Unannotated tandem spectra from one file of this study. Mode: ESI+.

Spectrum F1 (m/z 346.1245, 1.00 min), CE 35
strong (>30%): 214.0545
weak (<5%): 197.0024 214.9654

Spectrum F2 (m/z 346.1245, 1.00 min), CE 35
strong (>30%): 213.9863
weak (<5%): 197.0567

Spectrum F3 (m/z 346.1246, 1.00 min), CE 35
strong (>30%): 213.9978
weak (<5%): 168.0171

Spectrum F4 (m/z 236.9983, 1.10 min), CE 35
strong (>30%): 132.9902
medium (5-30%): 103.0151 218.9945 221.0044 221.0184
weak (<5%): 126.0248 131.0109 147.0065 190.9871 190.9982 191.0759 191.0870 192.0269 192.0380 192.0598 192.0711 202.0108 202.0228 219.0830 220.0562 220.0702 221.0409 221.0546

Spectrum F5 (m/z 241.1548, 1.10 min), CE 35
strong (>30%): 84.0823 128.1098 144.1054
medium (5-30%): 70.0663 98.0983 100.1140 126.0942 158.0852 168.1064 197.0942 197.1059 213.1531 213.1662 223.0630 223.0770
weak (<5%): 85.0856 116.0730 126.0690 129.1132 150.0949 151.9868 152.1107 152.9712 198.1067 198.1182 224.0965 224.9814 224.9957

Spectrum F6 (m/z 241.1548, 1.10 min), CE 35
strong (>30%): 84.0823
medium (5-30%): 70.0663 100.1140 126.0942 128.1038 151.9872 152.9713 158.0852 168.1064 197.0943 197.1060 213.1531 213.1663 224.0966 224.1096 224.9815 224.9956
weak (<5%): 116.0730 126.0690 152.1109 178.0922 178.1024 223.0642 223.0779 223.1124 223.1259 225.0179 225.0319

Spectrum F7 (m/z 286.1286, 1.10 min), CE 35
strong (>30%): 209.0124 226.9738
weak (<5%): 124.9698 124.9887

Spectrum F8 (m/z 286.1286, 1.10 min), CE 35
strong (>30%): 209.0261 226.9880
weak (<5%): 125.0313 125.0482 209.9928

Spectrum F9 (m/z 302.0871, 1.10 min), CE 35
strong (>30%): 126.0257

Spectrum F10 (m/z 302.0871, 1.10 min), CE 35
strong (>30%): 125.9648

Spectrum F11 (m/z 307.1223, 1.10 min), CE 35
strong (>30%): 163.9986
medium (5-30%): 144.0670 165.0004

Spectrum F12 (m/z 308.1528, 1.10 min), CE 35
strong (>30%): 244.0753
medium (5-30%): 245.0840

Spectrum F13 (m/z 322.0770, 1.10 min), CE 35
strong (>30%): 130.0500 275.9104 293.9201
medium (5-30%): 143.0341 156.0768 170.0025 201.9561 210.0872 219.9665 223.0206 223.9380 231.9200 247.9615 249.9303 252.0592 257.9459 267.9407 277.0318 303.1201 303.9042 304.9599 305.0264
weak (<5%): 153.9993 255.0403 258.0978 294.9227 294.9540 305.0807

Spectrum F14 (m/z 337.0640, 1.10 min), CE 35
strong (>30%): 169.0389 173.0242
medium (5-30%): 98.9853 133.0626 160.0785 161.0736 162.0580 238.9934 263.0399 292.9793 319.9095 319.9343 319.9454
weak (<5%): 170.0414

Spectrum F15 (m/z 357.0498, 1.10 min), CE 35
strong (>30%): 114.0044
weak (<5%): 277.0383 277.0565

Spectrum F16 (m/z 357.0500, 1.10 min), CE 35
strong (>30%): 114.0805
weak (<5%): 277.0144 277.0633

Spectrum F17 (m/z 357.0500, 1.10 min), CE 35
strong (>30%): 114.0495
weak (<5%): 276.9857 277.0089

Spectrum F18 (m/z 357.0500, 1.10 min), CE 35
strong (>30%): 114.0198
medium (5-30%): 276.9969

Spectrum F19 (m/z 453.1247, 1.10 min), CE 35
strong (>30%): 277.0928
medium (5-30%): 278.0966 321.1302
weak (<5%): 210.0873 274.0922 278.0541 288.0768 292.1019 320.1034 322.1341 338.0471 434.9767 435.8557

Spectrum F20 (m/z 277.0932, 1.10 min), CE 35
strong (>30%): 114.0662
weak (<5%): 115.0695 231.0975

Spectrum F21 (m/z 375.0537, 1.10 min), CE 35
strong (>30%): 199.0213
medium (5-30%): 356.0944
weak (<5%): 198.1127 200.0247 251.1138 326.9949 332.0059 350.0160 357.9857

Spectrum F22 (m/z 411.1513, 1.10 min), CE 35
strong (>30%): 235.1190
medium (5-30%): 236.1227 330.9985
weak (<5%): 368.1566

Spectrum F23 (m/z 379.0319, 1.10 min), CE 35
strong (>30%): 114.0676 136.0502
medium (5-30%): 186.0951 203.1223 362.1069 362.1355
weak (<5%): 115.0709 138.0571 186.0198 186.0846 191.0523 203.1102 204.0911 217.1226 245.0818 263.0195 265.9800 266.0877 299.0625 299.0837 304.1413 336.9169 350.1346 360.1151

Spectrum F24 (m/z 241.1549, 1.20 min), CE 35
strong (>30%): 144.1055 168.1064 197.0944 197.1060
medium (5-30%): 70.0663 85.0857 98.0619 98.0983 100.1140 116.0730 126.0941 129.1133 150.0950 152.1108 158.0851 198.1182 213.1531 213.1664 217.9643 217.9778 223.0622 223.0763 224.0791 224.9817 224.9955
weak (<5%): 85.0663 116.1095 198.1069

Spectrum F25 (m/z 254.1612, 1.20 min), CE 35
strong (>30%): 194.1524 195.1002 237.0850
weak (<5%): 196.0548 196.0707 238.0661

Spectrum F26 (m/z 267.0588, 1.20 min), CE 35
strong (>30%): 138.0524 221.0899 249.0342 249.0844 249.0980
medium (5-30%): 104.9922 114.0661 130.0499 136.0618 149.0183 152.0317 156.0767 170.0424 180.1131 207.0242 207.1127 221.0563 221.0677 222.1238 223.9631 226.9746 227.9825 231.0376 248.1013 249.8723 250.0684 250.0946 250.1187

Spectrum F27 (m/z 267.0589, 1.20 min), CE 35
strong (>30%): 138.0526 152.0319 170.0426 249.0847 249.8725
medium (5-30%): 110.0712 114.0661 130.0498 136.0618 141.0657 144.0654 156.0770 169.0358 186.9977 221.0915 222.0618 222.1238 223.9632 224.9936 227.9828 231.0379 241.9729 243.0036 248.9470 249.0533 249.0986 249.9563 250.0686

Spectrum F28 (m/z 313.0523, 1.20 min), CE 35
strong (>30%): 192.0379
medium (5-30%): 136.0788 154.0028 160.0645 194.0423 194.0536 295.0310 295.0624 295.0933 295.1147
weak (<5%): 136.9756 159.0804 177.9938 178.0039 182.0498 193.0299 193.0413 223.0135 223.0274 242.0254 242.0421 268.0398 268.0589 295.0499 296.0653 296.0988 296.1143 296.1355

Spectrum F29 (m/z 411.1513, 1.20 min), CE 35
strong (>30%): 235.1189
medium (5-30%): 236.1227
weak (<5%): 312.9817 368.1566

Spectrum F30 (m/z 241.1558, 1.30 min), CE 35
strong (>30%): 197.0942 197.1060 201.9497 201.9620
medium (5-30%): 70.0663 85.0857 98.0983 100.1140 110.0373 126.0941 129.1132 144.1054 145.1089 152.1107 152.9715 158.0851 168.1064 198.1074 213.1531 213.1662 219.9497 219.9834 224.0601 224.0858 224.0969 224.1098 224.9814 224.9961
